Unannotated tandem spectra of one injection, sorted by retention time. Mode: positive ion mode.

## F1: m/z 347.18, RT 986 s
- 187.005  5
- 199.049  10
- 201.258  6
- 203.173  7
- 216.990  6
- 220.953  7
- 227.180  12
- 237.029  7
- 271.095  7
- 277.020  7
- 283.318  6
- 291.344  7
- 297.235  21
- 301.008  12
- 311.254  33
- 315.170  15
- 329.180  100
- 341.135  8

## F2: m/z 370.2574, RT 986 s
- 179.152  12
- 196.941  36
- 257.263  15
- 281.256  33
- 286.257  17
- 289.258  21
- 299.277  80
- 311.232  67
- 317.022  100
- 321.199  15
- 326.967  24
- 328.007  54
- 329.315  32
- 335.115  27
- 351.307  13
- 352.038  36
- 352.929  39
- 361.253  13

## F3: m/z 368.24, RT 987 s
- 149.148  13
- 187.098  12
- 196.228  12
- 199.948  14
- 227.038  15
- 251.139  40
- 253.226  15
- 261.221  49
- 279.290  22
- 297.309  99
- 315.207  100
- 318.915  12
- 323.402  12
- 326.054  13
- 327.109  26
- 333.162  36
- 350.132  89
- 350.975  38

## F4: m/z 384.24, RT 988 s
- 129.059  15
- 169.176  25
- 235.175  14
- 312.289  12
- 313.105  76
- 320.957  93
- 331.171  100
- 332.703  15
- 333.364  29
- 337.765  48
- 340.349  27
- 342.762  18
- 349.148  77
- 352.300  15
- 356.065  14
- 366.200  54
- 367.093  55
- 375.420  34

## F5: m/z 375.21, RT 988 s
- 133.104  3
- 134.956  2
- 163.199  3
- 191.146  11
- 205.046  4
- 210.875  3
- 223.071  12
- 237.166  2
- 262.264  2
- 292.147  3
- 293.337  2
- 315.140  6
- 329.108  2
- 339.129  9
- 357.121  100

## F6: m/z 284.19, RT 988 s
- 95.066  12
- 135.126  27
- 135.883  8
- 161.160  7
- 183.056  6
- 193.202  6
- 195.164  6
- 202.074  6
- 220.229  8
- 222.872  21
- 224.041  19
- 238.173  8
- 239.066  100
- 251.946  16
- 265.235  39
- 266.047  32
- 266.858  21
- 269.253  6

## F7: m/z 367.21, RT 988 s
- 195.943  11
- 197.239  6
- 214.209  6
- 219.223  7
- 235.165  7
- 236.987  16
- 287.122  9
- 295.298  5
- 304.164  8
- 306.908  8
- 309.071  9
- 313.252  9
- 322.174  5
- 323.205  13
- 325.695  7
- 331.170  19
- 348.016  8
- 349.122  100

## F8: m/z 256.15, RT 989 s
- 130.143  22
- 131.024  3
- 146.065  3
- 156.079  5
- 174.099  4
- 179.010  100
- 179.970  2
- 194.029  13
- 199.178  3
- 209.995  3
- 211.153  3
- 214.153  3
- 215.011  8
- 228.280  3
- 237.222  10
- 238.097  16
- 238.889  16

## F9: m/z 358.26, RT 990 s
- 247.101  8
- 253.083  9
- 265.062  36
- 268.303  8
- 273.005  13
- 277.027  12
- 277.771  8
- 291.224  11
- 295.202  9
- 312.072  10
- 312.963  9
- 314.067  9
- 317.121  13
- 323.002  47
- 331.344  19
- 333.077  15
- 340.193  100
- 341.119  64

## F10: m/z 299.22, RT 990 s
- 140.925  3
- 155.084  3
- 166.175  2
- 173.112  12
- 184.983  6
- 197.133  6
- 217.067  3
- 227.161  8
- 239.158  15
- 240.295  5
- 246.234  5
- 253.038  35
- 263.095  15
- 267.169  100
- 270.755  3
- 278.221  7
- 281.122  65
- 282.162  3

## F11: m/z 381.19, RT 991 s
- 119.100  7
- 159.840  10
- 229.229  9
- 239.083  14
- 252.819  6
- 265.257  9
- 273.142  10
- 282.973  7
- 291.055  6
- 301.182  18
- 305.307  10
- 309.216  9
- 320.987  8
- 327.146  41
- 335.015  17
- 344.987  24
- 349.130  25
- 363.076  100

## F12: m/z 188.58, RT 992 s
- 104.961  5
- 129.060  4
- 133.093  5
- 143.086  9
- 145.064  8
- 146.011  8
- 147.098  19
- 147.972  19
- 152.092  6
- 156.111  4
- 160.135  3
- 161.171  25
- 168.005  43
- 170.045  28
- 171.100  100
- 173.019  7
- 177.043  9

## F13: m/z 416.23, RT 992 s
- 205.174  9
- 227.177  16
- 228.107  16
- 229.108  9
- 286.263  8
- 291.059  18
- 315.198  18
- 353.147  14
- 363.197  10
- 364.069  8
- 366.233  10
- 370.136  8
- 370.984  10
- 380.007  17
- 381.041  44
- 397.339  15
- 398.344  100
- 399.281  9

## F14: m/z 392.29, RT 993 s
- 148.879  100
- 149.943  56
- 166.985  25
- 167.949  10
- 234.187  3
- 260.324  8
- 260.939  6
- 262.007  4
- 278.907  14
- 279.892  34
- 297.278  4
- 346.997  3
- 362.780  3
- 371.012  4
- 374.315  18
- 376.330  2
- 382.993  3

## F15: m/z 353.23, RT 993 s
- 145.149  2
- 151.126  2
- 159.047  3
- 183.104  2
- 184.916  3
- 227.187  2
- 259.104  3
- 262.996  2
- 271.761  5
- 272.296  3
- 281.150  7
- 293.116  3
- 299.226  19
- 307.030  5
- 317.103  30
- 335.122  100

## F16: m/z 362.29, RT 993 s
- 267.124  100
- 278.072  2
- 281.139  6
- 299.005  92
- 301.976  2
- 305.126  8
- 310.179  3
- 320.931  4
- 327.240  3
- 329.982  10
- 344.143  18
- 345.333  9
- 353.083  3

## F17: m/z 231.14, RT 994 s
- 126.976  5
- 133.066  15
- 135.115  5
- 145.007  16
- 151.117  5
- 160.966  9
- 163.211  9
- 171.094  24
- 173.146  5
- 175.113  100
- 185.223  41
- 187.010  9
- 189.115  14
- 189.997  10
- 203.229  16
- 213.036  93
- 213.972  9
- 221.974  8

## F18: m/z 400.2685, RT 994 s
- 175.118  8
- 185.213  6
- 189.027  6
- 199.219  6
- 211.015  6
- 217.103  6
- 219.138  8
- 269.289  7
- 279.189  15
- 297.207  27
- 311.217  18
- 315.096  21
- 329.179  42
- 347.135  100
- 364.741  16
- 365.258  33
- 382.254  31
- 382.794  12

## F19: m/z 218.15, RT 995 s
- 90.923  12
- 100.068  5
- 104.974  17
- 114.098  21
- 119.147  4
- 125.979  33
- 130.997  4
- 140.021  7
- 142.987  39
- 144.947  34
- 159.027  28
- 169.040  61
- 176.045  27
- 187.069  100
- 190.161  5
- 200.083  6
- 201.044  6
- 205.978  4

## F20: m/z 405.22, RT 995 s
- 152.962  9
- 177.114  11
- 222.140  22
- 239.195  8
- 241.033  58
- 252.975  11
- 263.062  6
- 275.057  7
- 289.180  14
- 328.979  7
- 337.237  6
- 339.869  8
- 355.198  13
- 359.127  8
- 369.339  8
- 373.389  31
- 385.976  6
- 387.137  100

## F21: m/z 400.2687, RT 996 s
- 128.950  13
- 188.123  12
- 280.190  25
- 284.279  13
- 298.146  29
- 301.863  12
- 305.330  11
- 306.212  18
- 316.311  20
- 330.184  43
- 334.344  24
- 348.155  67
- 355.015  57
- 365.359  11
- 366.310  29
- 383.051  100
- 388.916  12
- 392.278  24

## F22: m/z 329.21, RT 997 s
- 128.896  13
- 173.111  5
- 185.141  13
- 187.235  4
- 223.230  6
- 228.977  4
- 237.235  13
- 245.258  4
- 251.113  13
- 254.983  6
- 261.309  7
- 269.171  5
- 270.922  12
- 279.133  40
- 283.153  5
- 297.151  100
- 301.191  4
- 311.119  76

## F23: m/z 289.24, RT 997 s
- 109.090  9
- 149.098  3
- 159.078  8
- 189.142  5
- 217.065  5
- 219.013  18
- 229.202  10
- 231.129  44
- 232.906  4
- 244.083  4
- 245.272  3
- 246.177  3
- 247.215  14
- 247.927  13
- 253.124  28
- 254.175  5
- 257.075  3
- 271.025  100

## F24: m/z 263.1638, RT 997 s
- 120.116  15
- 133.976  18
- 146.998  17
- 147.968  29
- 158.064  28
- 160.015  65
- 160.996  17
- 161.935  31
- 186.078  44
- 189.032  21
- 190.120  44
- 203.150  18
- 204.081  75
- 207.009  31
- 208.040  63
- 218.201  16
- 228.095  39
- 246.134  100

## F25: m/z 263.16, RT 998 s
- 133.143  15
- 143.012  14
- 147.055  62
- 157.013  26
- 159.004  69
- 161.009  49
- 163.019  20
- 173.056  19
- 175.130  29
- 185.087  71
- 189.020  57
- 199.154  18
- 203.129  100
- 207.024  75
- 217.115  16
- 218.103  20
- 227.068  42
- 245.125  83

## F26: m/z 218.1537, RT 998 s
- 90.992  13
- 114.007  15
- 125.988  39
- 126.967  27
- 143.043  18
- 144.139  45
- 144.979  32
- 146.155  41
- 158.992  18
- 160.074  39
- 169.089  26
- 169.980  53
- 177.046  36
- 187.111  64
- 188.060  100
- 191.213  16
- 201.059  25
- 203.076  26

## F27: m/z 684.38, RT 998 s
- 355.126  9
- 367.704  100
- 428.943  39
- 459.207  8
- 474.033  5
- 504.741  8
- 520.110  6
- 619.947  6
- 633.900  9
- 637.726  26
- 647.614  4
- 648.301  6
- 665.377  29
- 666.183  35

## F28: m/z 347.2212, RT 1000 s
- 183.234  7
- 186.859  4
- 201.157  4
- 213.149  4
- 233.259  6
- 248.926  4
- 251.143  7
- 276.932  6
- 280.328  4
- 285.271  10
- 291.278  4
- 295.078  12
- 299.282  7
- 313.233  42
- 316.349  6
- 317.263  6
- 330.226  5
- 331.114  100

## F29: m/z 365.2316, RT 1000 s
- 202.211  16
- 218.257  15
- 232.235  15
- 246.299  11
- 251.236  16
- 281.212  9
- 295.807  8
- 298.000  11
- 316.200  17
- 320.383  32
- 321.164  40
- 325.366  8
- 330.304  23
- 331.040  25
- 334.273  12
- 347.153  10
- 348.199  100
- 349.163  32

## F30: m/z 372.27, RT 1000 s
- 129.027  24
- 147.079  31
- 201.035  14
- 221.215  18
- 238.827  19
- 244.773  10
- 259.081  23
- 259.820  23
- 301.123  75
- 308.866  24
- 313.354  20
- 319.166  100
- 327.077  17
- 330.210  12
- 332.181  15
- 336.922  88
- 354.358  19
- 355.112  40

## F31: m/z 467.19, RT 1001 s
- 226.119  8
- 306.050  6
- 310.996  12
- 353.335  9
- 358.362  5
- 371.211  27
- 385.312  12
- 389.076  100
- 397.305  9
- 403.258  8
- 407.075  9
- 421.093  47
- 431.114  13
- 435.139  87
- 446.126  12
- 448.728  9
- 449.294  34
- 458.829  16

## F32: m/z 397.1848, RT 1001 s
- 128.939  8
- 133.049  14
- 140.992  9
- 155.122  3
- 158.980  23
- 161.146  3
- 175.067  5
- 187.120  5
- 203.200  9
- 215.263  8
- 260.865  7
- 337.131  4
- 339.234  4
- 351.173  11
- 361.164  16
- 365.136  7
- 378.373  9
- 378.984  100

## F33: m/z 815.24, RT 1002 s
- 419.167  4
- 599.474  93
- 769.038  17
- 777.311  44
- 778.771  100
- 779.274  19

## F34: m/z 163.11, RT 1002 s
- 106.916  26
- 121.904  2
- 134.987  100
- 145.089  2

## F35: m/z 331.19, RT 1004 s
- 151.015  36
- 187.101  10
- 199.122  9
- 213.117  5
- 216.846  5
- 225.230  5
- 231.263  7
- 235.249  4
- 245.002  7
- 249.268  7
- 267.165  7
- 271.115  97
- 276.955  8
- 285.282  19
- 290.201  5
- 295.174  30
- 313.104  100
- 316.074  10

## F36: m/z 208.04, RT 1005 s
- 83.033  7
- 108.934  6
- 120.144  6
- 124.069  9
- 124.914  7
- 131.136  12
- 142.841  6
- 148.953  28
- 151.039  16
- 162.177  8
- 166.069  21
- 167.045  100
- 178.988  6
- 179.980  7
- 187.118  22
- 190.107  53
- 195.859  27
- 198.808  17

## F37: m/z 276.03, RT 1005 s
- 149.112  8
- 159.051  9
- 178.135  5
- 186.086  6
- 187.020  7
- 193.158  6
- 215.171  19
- 216.051  30
- 219.080  13
- 230.218  10
- 233.116  22
- 234.807  100
- 247.077  11
- 251.916  6
- 252.927  5
- 255.212  7
- 257.105  8
- 259.304  8

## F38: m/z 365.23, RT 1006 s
- 151.051  5
- 161.050  4
- 189.227  7
- 219.025  8
- 235.234  4
- 269.994  6
- 273.149  6
- 279.186  11
- 283.178  9
- 301.311  4
- 311.178  9
- 315.159  6
- 319.111  17
- 323.869  11
- 329.134  31
- 330.842  4
- 342.169  4
- 347.073  100

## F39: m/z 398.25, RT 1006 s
- 155.020  21
- 157.060  10
- 204.222  17
- 256.200  12
- 286.125  25
- 313.323  13
- 317.272  10
- 321.222  73
- 331.190  53
- 335.066  14
- 341.054  12
- 345.047  43
- 349.118  12
- 355.236  18
- 363.111  15
- 380.179  100
- 381.118  76
- 382.185  22

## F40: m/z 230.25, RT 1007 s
- 82.941  3
- 84.945  2
- 100.023  3
- 147.860  4
- 170.017  3
- 186.191  3
- 188.089  5
- 189.089  11
- 194.074  2
- 194.981  4
- 198.252  7
- 202.159  5
- 212.136  100
- 213.071  16

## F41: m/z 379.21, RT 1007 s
- 135.160  8
- 172.970  11
- 199.047  8
- 203.070  10
- 217.078  100
- 223.097  9
- 231.131  22
- 249.094  8
- 293.245  16
- 310.213  26
- 311.166  27
- 325.164  20
- 329.148  34
- 343.026  24
- 347.147  27
- 357.961  9
- 361.161  96
- 362.158  17

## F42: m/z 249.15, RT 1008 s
- 119.091  2
- 135.036  4
- 136.904  8
- 167.090  3
- 175.003  5
- 176.056  4
- 189.146  3
- 191.111  3
- 193.166  14
- 195.230  5
- 203.000  13
- 206.044  2
- 207.036  5
- 213.059  6
- 217.196  4
- 228.082  4
- 231.032  100
- 240.256  7

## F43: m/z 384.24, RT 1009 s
- 186.914  7
- 197.180  6
- 213.107  8
- 215.000  7
- 233.072  9
- 251.189  12
- 260.937  6
- 277.149  15
- 290.861  13
- 295.208  22
- 313.180  64
- 321.180  20
- 331.195  100
- 339.150  6
- 342.733  12
- 349.158  41
- 366.135  11
- 367.265  14

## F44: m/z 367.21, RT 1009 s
- 177.122  8
- 187.111  15
- 253.183  15
- 277.241  9
- 286.301  7
- 295.028  15
- 297.153  7
- 307.052  14
- 309.260  10
- 313.182  22
- 317.298  24
- 322.854  11
- 331.068  32
- 334.995  21
- 336.059  7
- 348.395  10
- 349.128  100
- 357.924  13

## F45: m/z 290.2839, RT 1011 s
- 97.981  100
- 109.009  4
- 123.064  3
- 135.170  4
- 191.192  3
- 205.163  22
- 218.159  2
- 222.115  11
- 247.996  3
- 262.117  3
- 271.910  11
- 273.020  5

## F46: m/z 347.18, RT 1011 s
- 118.099  17
- 175.157  9
- 200.114  34
- 201.022  12
- 222.842  7
- 264.137  62
- 265.292  18
- 279.307  15
- 287.093  9
- 293.132  7
- 297.169  16
- 301.253  12
- 303.098  14
- 305.173  7
- 311.020  25
- 315.275  16
- 329.188  100
- 338.229  8

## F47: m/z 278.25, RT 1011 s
- 86.031  26
- 91.097  14
- 107.082  10
- 109.063  14
- 110.063  10
- 120.977  30
- 130.920  19
- 134.972  16
- 159.027  11
- 173.160  11
- 201.082  56
- 219.119  79
- 232.750  12
- 243.246  33
- 248.229  100
- 250.134  11
- 260.290  89
- 261.066  26

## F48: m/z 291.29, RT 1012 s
- 94.978  4
- 97.981  100
- 98.953  22
- 109.018  5
- 123.095  6
- 147.105  5
- 151.154  4
- 205.057  5
- 206.111  7
- 222.208  8
- 223.214  14
- 231.117  7
- 233.149  11
- 237.178  5
- 245.308  4
- 255.238  9
- 263.133  4
- 273.231  53

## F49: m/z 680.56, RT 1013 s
- 375.369  6
- 391.268  29
- 402.139  8
- 471.146  36
- 510.707  13
- 525.547  56
- 587.417  3
- 612.621  57
- 626.437  100
- 633.803  25
- 641.833  13
- 643.117  22
- 645.174  28
- 649.123  19
- 662.182  45
- 663.251  20
- 671.861  18

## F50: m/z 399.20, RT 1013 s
- 156.165  7
- 176.827  5
- 182.828  6
- 211.065  6
- 243.042  5
- 265.248  10
- 271.969  8
- 286.286  5
- 295.199  11
- 321.310  10
- 335.036  5
- 338.953  5
- 346.193  16
- 353.273  31
- 355.103  9
- 361.147  6
- 363.289  8
- 381.198  100

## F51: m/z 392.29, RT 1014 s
- 113.901  5
- 148.922  100
- 150.029  33
- 166.962  21
- 168.044  11
- 259.994  2
- 260.891  5
- 261.798  11
- 278.956  11
- 279.971  35
- 310.203  6
- 329.299  3
- 374.136  12
- 375.100  6
- 382.719  9

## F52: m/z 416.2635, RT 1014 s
- 149.153  6
- 217.125  7
- 239.031  7
- 277.046  6
- 279.089  6
- 293.118  12
- 295.022  11
- 299.271  12
- 313.248  6
- 317.225  23
- 321.003  10
- 331.253  17
- 345.126  57
- 349.034  17
- 363.129  100
- 380.783  31
- 398.185  13
- 406.772  8

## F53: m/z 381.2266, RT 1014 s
- 186.971  8
- 215.273  12
- 219.260  7
- 235.180  10
- 251.200  11
- 271.019  15
- 277.066  9
- 308.977  8
- 313.072  30
- 321.378  21
- 327.093  20
- 331.005  17
- 344.990  73
- 349.182  16
- 351.131  12
- 363.075  100
- 364.182  13
- 368.802  11

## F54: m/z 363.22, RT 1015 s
- 161.005  4
- 163.123  10
- 186.948  11
- 209.128  4
- 241.096  6
- 247.235  5
- 249.080  6
- 267.184  4
- 277.304  8
- 285.020  6
- 289.243  9
- 294.981  7
- 313.180  16
- 317.034  16
- 327.191  17
- 331.300  21
- 335.376  4
- 345.149  100

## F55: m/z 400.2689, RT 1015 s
- 155.015  8
- 164.967  7
- 177.205  14
- 194.977  6
- 199.096  14
- 219.179  25
- 300.991  6
- 310.070  6
- 311.275  24
- 319.213  7
- 329.269  35
- 337.008  22
- 347.006  100
- 363.776  33
- 365.196  62
- 382.067  23
- 383.141  13
- 386.171  8

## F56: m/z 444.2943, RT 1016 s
- 162.999  42
- 215.054  14
- 245.249  14
- 249.152  12
- 257.050  13
- 277.223  38
- 285.273  31
- 295.203  69
- 299.235  29
- 309.255  16
- 313.198  73
- 317.101  18
- 327.024  36
- 345.316  100
- 355.703  13
- 363.226  62
- 408.382  13
- 426.271  18

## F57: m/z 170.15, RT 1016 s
- 71.893  100
- 81.007  2
- 83.010  7
- 85.014  3
- 96.952  16
- 100.017  3
- 109.921  4
- 113.919  57
- 125.034  12
- 128.101  10
- 138.015  2
- 142.138  6
- 144.001  9
- 151.917  22
- 152.900  14

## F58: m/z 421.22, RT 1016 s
- 227.043  90
- 257.155  5
- 284.232  4
- 294.985  5
- 318.945  4
- 337.060  6
- 338.936  4
- 343.083  5
- 353.102  5
- 361.178  5
- 365.247  4
- 375.036  5
- 385.168  15
- 386.090  4
- 389.099  23
- 402.243  6
- 403.280  100
- 404.159  10

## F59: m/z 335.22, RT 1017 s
- 147.122  3
- 149.075  4
- 173.084  4
- 179.020  5
- 189.228  4
- 205.143  4
- 219.253  6
- 220.961  5
- 222.991  3
- 251.787  3
- 253.164  4
- 261.017  4
- 263.104  9
- 281.082  12
- 289.259  18
- 290.293  5
- 299.159  59
- 317.154  100

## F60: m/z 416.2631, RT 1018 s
- 189.235  6
- 237.179  6
- 259.075  11
- 263.157  9
- 292.097  4
- 318.368  16
- 328.145  6
- 329.230  4
- 346.195  53
- 348.286  13
- 363.421  12
- 364.263  41
- 371.039  31
- 373.332  5
- 379.413  6
- 381.046  16
- 385.229  20
- 399.084  100

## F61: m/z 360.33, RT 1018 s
- 168.153  8
- 205.169  8
- 224.967  4
- 226.265  4
- 274.125  28
- 278.209  3
- 290.192  7
- 292.196  100
- 296.914  3
- 300.046  3
- 304.147  3
- 306.178  3
- 310.244  6
- 314.084  7
- 315.130  3
- 324.373  6
- 342.139  25
- 343.382  14

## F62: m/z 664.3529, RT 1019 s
- 267.904  12
- 305.235  14
- 323.103  79
- 381.199  17
- 457.367  15
- 467.265  73
- 484.905  32
- 500.951  10
- 507.335  12
- 552.256  34
- 564.151  30
- 607.347  17
- 614.307  14
- 619.091  25
- 629.120  100
- 645.530  10
- 646.381  44
- 646.952  54

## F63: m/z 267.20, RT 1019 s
- 94.902  4
- 110.982  6
- 121.038  5
- 123.158  2
- 133.104  3
- 137.177  4
- 138.991  8
- 153.048  5
- 163.081  3
- 164.976  4
- 179.074  2
- 183.159  2
- 189.187  4
- 203.136  8
- 221.188  35
- 231.086  13
- 239.154  3
- 249.134  100

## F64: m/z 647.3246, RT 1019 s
- 327.296  40
- 366.205  33
- 366.887  40
- 429.413  26
- 465.295  17
- 467.051  31
- 484.407  46
- 485.287  31
- 512.785  33
- 575.450  52
- 579.966  14
- 590.238  25
- 597.057  38
- 603.063  32
- 611.025  15
- 629.349  100
- 630.113  80
- 644.554  15

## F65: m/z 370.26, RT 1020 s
- 116.907  5
- 172.984  8
- 187.023  11
- 189.227  7
- 201.071  22
- 203.009  6
- 241.064  5
- 253.173  7
- 263.237  18
- 271.144  6
- 281.310  32
- 299.173  100
- 317.258  69
- 321.121  5
- 324.217  7
- 328.801  9
- 335.034  39
- 352.222  26

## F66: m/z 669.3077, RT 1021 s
- 365.148  6
- 421.293  3
- 507.190  100
- 508.428  11

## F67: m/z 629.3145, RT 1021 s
- 185.038  19
- 225.216  16
- 231.080  30
- 236.993  18
- 248.973  14
- 305.114  60
- 311.176  19
- 321.308  18
- 339.386  17
- 359.098  18
- 375.302  15
- 411.362  16
- 413.201  46
- 430.997  23
- 449.238  100
- 467.081  43
- 592.818  17
- 611.118  29

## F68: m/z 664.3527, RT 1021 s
- 213.075  14
- 284.013  29
- 305.212  16
- 323.977  45
- 413.809  31
- 462.305  23
- 468.351  73
- 485.495  30
- 486.126  17
- 519.914  14
- 576.328  31
- 580.240  30
- 608.719  33
- 629.165  15
- 630.263  86
- 647.482  59
- 648.079  100
- 648.594  44

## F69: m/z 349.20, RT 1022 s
- 149.046  4
- 160.074  13
- 187.110  5
- 189.208  3
- 205.120  5
- 232.955  8
- 243.211  3
- 265.219  7
- 277.001  5
- 278.250  8
- 279.332  3
- 280.261  22
- 281.284  5
- 295.016  9
- 303.170  4
- 312.751  7
- 313.266  26
- 331.173  100

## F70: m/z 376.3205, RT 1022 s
- 115.945  33
- 172.037  3
- 184.118  9
- 205.252  5
- 306.230  17
- 308.250  100
- 358.260  4

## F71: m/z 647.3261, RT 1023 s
- 292.030  9
- 393.167  22
- 457.542  6
- 465.845  16
- 468.384  7
- 470.332  11
- 482.066  11
- 500.719  64
- 555.460  9
- 559.116  12
- 568.127  11
- 571.285  9
- 579.569  75
- 595.245  9
- 612.008  21
- 613.044  6
- 629.178  12
- 630.281  100

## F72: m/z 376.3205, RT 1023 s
- 115.952  34
- 149.061  3
- 184.035  7
- 205.236  3
- 306.235  17
- 307.315  4
- 308.237  100
- 309.292  23
- 359.193  3

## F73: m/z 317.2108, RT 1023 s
- 137.139  5
- 184.951  3
- 187.134  16
- 189.178  3
- 197.203  3
- 203.196  9
- 205.091  2
- 207.021  2
- 211.197  2
- 215.151  4
- 243.266  2
- 247.203  4
- 253.290  7
- 263.199  7
- 271.148  7
- 275.213  3
- 281.205  18
- 299.216  100

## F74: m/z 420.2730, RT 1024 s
- 161.045  6
- 173.202  3
- 184.889  4
- 196.253  3
- 224.062  3
- 270.081  2
- 289.271  4
- 307.173  16
- 324.255  27
- 325.234  31
- 342.172  39
- 343.225  8
- 357.133  6
- 360.238  76
- 366.318  4
- 384.274  13
- 402.164  100
- 402.818  3

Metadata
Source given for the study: sea water
MS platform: TSQ Vantage (Thermo Scientific)
Method: reverse phase LC, TSQ Vantage SRM, ESI
Setting: coastal bay, surface water
Material: surface seawater
Dataset: MetaboLights MTBLS293 - GNPS Metabolites from surface seawater collected in Narragansett Bay
MassIVE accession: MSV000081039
